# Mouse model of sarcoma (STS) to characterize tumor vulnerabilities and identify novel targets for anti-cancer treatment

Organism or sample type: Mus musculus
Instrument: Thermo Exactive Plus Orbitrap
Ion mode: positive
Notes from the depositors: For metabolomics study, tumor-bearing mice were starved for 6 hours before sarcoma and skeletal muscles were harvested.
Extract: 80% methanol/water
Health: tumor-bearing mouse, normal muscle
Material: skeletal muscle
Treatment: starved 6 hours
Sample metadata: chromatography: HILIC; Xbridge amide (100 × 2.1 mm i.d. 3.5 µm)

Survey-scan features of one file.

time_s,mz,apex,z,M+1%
167,753.428,2.1e4,-,-
167,231.171,2.1e4,-,-
168,240.232,2.0e5,1,17
168,476.307,9.3e4,-,-
168,302.124,6.8e4,-,-
168,492.346,4.3e4,-,-
168,90.055,3.0e4,-,-
168,192.066,2.6e4,-,-
169,528.309,1.7e5,1,36
169,98.984,1.2e5,-,-
169,185.129,1.0e5,-,-
169,548.276,9.2e4,-,-
169,106.032,7.1e4,-,-
169,233.150,4.9e4,-,-
169,155.011,3.4e4,-,-
169,399.346,2.4e4,-,-
169,158.097,2.2e4,-,-
169,264.233,2.2e4,-,-
171,135.003,1.9e5,-,-
171,173.129,1.7e5,-,-
171,488.312,1.6e5,1,15
171,542.324,1.5e5,1,30
171,470.385,1.3e5,-,-
171,125.000,1.2e5,-,-
171,583.325,1.2e5,1,31
171,486.295,1.1e5,-,-
171,366.264,1.1e5,-,-
171,802.539,1.1e5,1,48
171,302.215,1.1e5,-,-
171,356.280,1.0e5,-,-
171,601.335,9.7e4,1,37
171,361.274,8.9e4,1,28
171,576.402,6.9e4,-,-
171,456.406,6.6e4,-,-
171,200.184,5.9e4,-,-
171,104.992,5.8e4,-,-
171,152.047,5.7e4,-,-
171,237.136,5.0e4,-,-
171,156.042,4.8e4,-,-
171,279.171,4.8e4,-,-
171,80.948,4.5e4,-,-
171,96.922,4.3e4,-,-
171,242.100,4.0e4,-,-
171,345.204,3.6e4,-,-
171,285.204,3.6e4,-,-
171,357.218,3.3e4,-,-
171,822.562,3.2e4,-,-
171,341.306,3.0e4,-,-
171,329.231,3.0e4,-,-
171,205.086,2.9e4,-,-
171,243.171,2.6e4,-,-
171,170.118,2.1e4,-,-
172,548.372,4.1e5,1,29
172,550.388,2.9e5,1,29
172,452.314,1.9e5,-,-
172,278.248,1.8e5,1,20
172,250.094,1.7e5,-,-
172,536.372,1.6e5,1,25
172,364.191,1.4e5,-,-
172,98.975,7.2e4,-,-
172,104.071,6.4e4,-,-
172,142.035,6.1e4,-,-
172,140.002,4.8e4,-,-
172,702.214,4.6e4,-,-
172,703.214,3.6e4,-,-
172,162.055,3.4e4,-,-
172,131.118,3.1e4,-,-
173,288.290,3.2e5,1,15
173,468.370,1.2e5,-,-
173,460.279,1.1e5,-,-
173,604.433,5.2e4,-,-
173,339.289,4.8e4,-,-
173,292.264,4.3e4,-,-
174,546.355,3.9e5,1,32
174,494.360,9.8e4,-,-
174,131.091,6.5e4,-,-
174,72.081,5.9e4,-,-
174,112.163,4.6e4,-,-
175,478.294,4.9e5,1,28
175,444.368,2.7e5,-,-
175,508.341,7.6e4,-,-
175,90.157,6.1e4,-,-
176,342.265,4.7e5,1,20
176,422.187,4.6e5,1,43
176,496.311,3.6e5,-,-
176,97.180,3.4e5,-,-
176,354.285,1.0e5,-,-
176,109.328,8.6e4,-,-
176,316.321,8.5e4,-,-
178,388.156,3.0e5,-,-
178,519.326,1.7e5,-,-
178,552.403,1.1e5,-,-
178,124.084,1.1e5,-,-
178,195.061,3.6e4,-,-
179,426.181,2.8e5,-,-
179,86.096,2.6e5,-,-
179,109.329,5.1e4,-,-
180,97.306,4.7e5,-,-
180,70.063,6.8e4,-,-
181,387.973,3.6e5,-,-
181,883.559,3.6e5,1,44
181,410.210,2.3e5,-,-
182,104.107,4.7e5,-,-
182,510.394,4.5e5,-,-
182,505.306,4.5e5,-,-
182,70.063,2.7e5,-,-
182,418.238,2.2e5,-,-
182,97.557,7.5e4,-,-
182,223.112,7.0e4,-,-
182,91.054,4.2e4,-,-
183,828.555,2.8e5,-,-
183,834.566,2.3e5,1,62
183,72.078,2.1e5,-,-
183,73.082,8.2e4,-,-
183,124.024,7.4e4,-,-
183,329.006,6.9e4,-,-
183,73.087,3.3e4,-,-
184,388.134,2.9e5,-,-
186,136.039,1.6e5,-,-
186,154.050,1.1e5,-,-
187,414.323,4.5e5,-,-
187,258.149,3.2e5,1,15
187,388.481,2.9e5,-,-
188,468.307,3.2e5,-,-
188,386.290,3.2e5,-,-
188,506.309,1.8e5,-,-
188,786.506,1.3e5,-,-
188,71.066,4.3e4,-,-
189,468.344,2.2e5,-,-
189,829.558,1.3e5,-,-
190,135.003,3.2e5,-,-
190,150.977,1.4e5,-,-
190,580.434,1.0e5,-,-
190,606.451,8.8e4,-,-
190,229.144,7.3e4,-,-
190,120.066,4.0e4,-,-
191,440.316,1.5e5,-,-
191,412.307,1.4e5,-,-
191,245.186,1.3e5,-,-
191,214.038,5.9e4,-,-
191,787.513,5.2e4,-,-
192,192.160,3.3e5,1,13
194,314.233,2.1e5,1,18
194,724.967,6.6e4,2,83
194,389.310,6.0e4,-,-
194,295.166,5.3e4,-,-
194,802.539,4.6e4,-,-
195,113.035,1.9e5,-,-
195,233.073,1.3e5,-,-
195,540.366,8.5e4,-,-
195,249.051,6.2e4,-,-
195,125.071,5.7e4,-,-
195,159.008,3.3e4,-,-
195,82.537,3.0e4,-,-
196,72.080,2.6e5,-,-
196,111.055,1.7e5,-,-
197,182.048,7.3e4,-,-
197,134.081,3.6e4,-,-
197,174.128,3.2e4,-,-
197,81.034,2.6e4,-,-
197,836.521,2.4e4,-,-
198,404.222,4.3e5,1,28
198,778.538,2.8e5,1,50
198,642.437,2.2e5,1,36
198,101.071,2.2e5,-,-
198,155.154,1.1e5,-,-
198,812.522,9.7e4,-,-
198,359.240,7.4e4,-,-
198,387.293,6.3e4,-,-
198,763.510,5.7e4,-,-
198,168.113,5.1e4,-,-
198,393.297,5.0e4,-,-
198,273.048,3.8e4,-,-
198,345.204,3.3e4,-,-
198,878.568,2.8e4,-,-
198,258.074,2.8e4,-,-
198,117.055,2.5e4,-,-
198,691.538,2.1e4,-,-
198,215.043,2.1e4,-,-
199,121.072,4.4e5,1,3
199,402.336,6.5e4,-,-
199,74.071,6.0e4,-,-
199,267.134,5.9e4,-,-
199,147.077,5.1e4,-,-
199,263.143,3.4e4,-,-
199,763.453,3.0e4,1,55
199,161.041,2.8e4,-,-
199,312.218,2.4e4,-,-
199,102.055,2.1e4,-,-
201,119.035,4.4e4,-,-
202,675.544,1.1e5,1,41
202,126.022,6.4e4,-,-
202,826.536,6.1e4,1,60
202,208.061,3.6e4,-,-
202,162.055,2.8e4,-,-
202,302.233,2.3e4,-,-
203,203.063,3.3e4,-,-
204,854.569,2.0e5,1,56
204,384.275,1.8e5,1,28
204,838.538,1.2e5,1,53
204,762.507,1.1e5,-,-
204,670.468,9.0e4,1,46
204,512.335,7.4e4,1,37
204,340.358,6.6e4,1,29
204,437.411,6.6e4,-,-
204,717.554,4.8e4,1,34
204,625.410,4.3e4,1,46
206,86.060,1.3e5,-,-
206,384.196,5.5e4,-,-
206,402.206,3.3e4,-,-
206,190.082,3.1e4,-,-
206,880.585,2.8e4,-,-
209,150.059,8.3e4,-,-
209,92.396,2.7e4,-,-
211,142.035,5.5e4,-,-
211,248.168,4.4e4,-,-
211,239.106,3.8e4,-,-
211,86.727,3.4e4,-,-
211,81.045,3.2e4,-,-
212,231.171,2.8e5,1,11
212,98.975,4.4e4,-,-
212,97.040,4.4e4,-,-
212,244.166,3.0e4,-,-
212,99.055,2.7e4,-,-
212,165.051,2.4e4,-,-
213,701.559,4.8e5,1,43
213,161.092,1.0e5,-,-
213,89.394,9.7e4,-,-
213,384.196,5.9e4,-,-
213,214.038,4.5e4,-,-
213,89.506,3.9e4,-,-
213,281.150,3.3e4,-,-
213,416.373,3.2e4,-,-
213,463.426,2.9e4,-,-
213,475.205,2.6e4,-,-
213,172.097,2.5e4,-,-
213,200.092,2.4e4,-,-
213,101.060,2.3e4,-,-
214,144.066,1.1e5,-,-
214,139.055,7.7e4,-,-
214,139.042,4.4e4,-,-
214,274.092,2.2e4,-,-
214,727.575,2.2e4,-,-
216,202.108,2.8e5,1,11
216,92.285,1.8e5,-,-
216,184.097,1.3e5,-,-
216,98.984,1.2e5,-,-
216,90.055,5.8e4,-,-
216,132.077,3.4e4,-,-
216,160.097,3.2e4,-,-
216,201.052,3.1e4,-,-
216,88.022,3.1e4,-,-
216,181.064,3.0e4,-,-
216,150.027,2.9e4,-,-
216,461.211,2.8e4,-,-
216,210.061,2.6e4,-,-
216,80.948,2.5e4,-,-
216,132.066,2.4e4,-,-
216,128.071,2.4e4,-,-
216,211.069,2.3e4,-,-
216,678.506,2.2e4,-,-
217,754.538,4.2e5,1,50
217,159.113,2.7e5,1,9
217,253.119,2.1e5,1,16
217,223.108,2.1e5,1,10
217,84.044,1.9e5,-,-
217,100.076,1.8e5,-,-
217,93.045,1.7e5,-,-
217,608.466,1.5e5,1,39
217,705.554,1.5e5,1,43
217,135.067,1.5e5,-,-
217,140.048,1.4e5,-,-
217,330.060,1.3e5,1,12
217,155.011,1.2e5,-,-
217,120.081,1.1e5,-,-
217,217.155,1.0e5,-,-
217,219.098,9.1e4,1,25
217,189.087,9.0e4,-,-
217,280.130,8.7e4,-,-
217,95.060,8.4e4,-,-
217,92.396,7.4e4,-,-
217,217.119,6.4e4,-,-
217,213.016,6.1e4,-,-
217,292.035,5.9e4,-,-
217,249.029,5.6e4,-,-
217,162.076,5.5e4,-,-
217,294.145,5.4e4,-,-
217,852.552,5.4e4,1,50
217,152.047,4.8e4,-,-
217,137.027,4.7e4,-,-
217,156.042,4.3e4,-,-
217,92.283,4.3e4,-,-
217,153.999,4.1e4,-,-
217,164.995,3.8e4,-,-
217,153.041,3.8e4,-,-
217,249.127,3.7e4,-,-
217,172.133,3.4e4,-,-
217,177.040,3.4e4,-,-
217,225.091,3.2e4,-,-
217,104.071,3.2e4,-,-
217,251.106,2.9e4,-,-
217,497.134,2.7e4,-,-
217,697.365,2.7e4,-,-
217,301.178,2.7e4,-,-
217,174.040,2.7e4,-,-
217,289.049,2.6e4,-,-
217,169.072,2.5e4,-,-
217,87.613,2.5e4,-,-
217,206.067,2.5e4,-,-
217,231.098,2.4e4,-,-
217,201.087,2.4e4,-,-
217,158.081,2.4e4,-,-
217,146.081,2.3e4,-,-
217,124.059,2.3e4,-,-
217,262.038,2.2e4,-,-
217,206.102,2.2e4,-,-
217,311.128,2.2e4,-,-
217,166.087,2.1e4,-,-
218,203.139,4.0e5,1,10
218,233.150,3.4e5,1,9
218,360.275,1.8e5,1,19
218,192.050,1.0e5,-,-
218,728.523,9.3e4,1,44
218,227.070,7.5e4,-,-
218,108.056,6.3e4,-,-
218,114.055,5.6e4,-,-
218,215.139,4.6e4,-,-
218,283.129,4.5e4,-,-
218,246.145,4.3e4,-,-
218,122.043,3.9e4,-,-
218,200.184,3.6e4,-,-
218,319.114,3.5e4,-,-
218,227.103,3.2e4,-,-
218,148.061,2.7e4,-,-
218,88.058,2.6e4,-,-
218,111.067,2.5e4,-,-
218,259.093,2.5e4,-,-
218,119.016,2.4e4,-,-
218,129.066,2.3e4,-,-
218,285.204,2.3e4,-,-
218,154.123,2.2e4,-,-
219,263.139,4.3e4,-,-
219,235.119,2.6e4,-,-
219,139.059,2.4e4,-,-
221,89.618,4.9e4,-,-
222,185.115,3.8e4,-,-
222,163.133,2.4e4,-,-
223,209.105,6.1e4,-,-
223,202.155,3.0e4,-,-
224,689.559,3.6e5,1,43
224,86.727,1.3e5,-,-
224,358.259,9.5e4,1,19
224,89.729,5.6e4,-,-
224,237.124,5.2e4,-,-
224,86.839,5.0e4,-,-
224,405.274,4.3e4,-,-
224,115.050,3.7e4,-,-
224,780.629,2.8e4,-,-
224,293.081,2.4e4,-,-
224,100.039,2.1e4,-,-
226,384.290,1.6e5,1,29
226,339.232,7.9e4,1,26
226,286.144,2.8e4,-,-
227,704.524,8.4e4,1,35
227,84.061,6.9e4,-,-
227,133.061,4.4e4,-,-
227,738.507,4.0e4,1,44
227,742.539,3.1e4,-,-
227,193.088,2.4e4,-,-
228,792.554,3.5e5,1,50
228,219.134,3.0e5,1,9
228,302.197,1.0e5,1,17
228,856.584,8.0e4,1,56
228,206.048,6.8e4,-,-
228,286.201,5.6e4,-,-
228,540.364,5.3e4,-,-
228,216.196,5.0e4,-,-
228,556.398,4.8e4,1,35
228,113.071,4.1e4,-,-
228,210.115,3.9e4,-,-
228,669.334,3.2e4,-,-
228,746.512,2.9e4,-,-
228,814.537,2.6e4,-,-
228,363.274,2.4e4,-,-
228,803.540,2.3e4,-,-
228,166.050,2.2e4,-,-
229,78.286,4.3e4,-,-
229,86.726,3.6e4,-,-
231,97.029,4.7e4,-,-
231,237.091,2.1e4,-,-
232,136.062,4.8e5,1,6
232,154.061,3.1e5,1,6
232,111.055,3.0e5,1,6
232,112.051,2.0e5,-,-
232,286.104,1.8e5,1,15
232,192.160,1.7e5,1,11
232,138.043,1.2e5,-,-
232,144.982,1.1e5,-,-
232,221.163,9.3e4,-,-
232,112.896,8.3e4,-,-
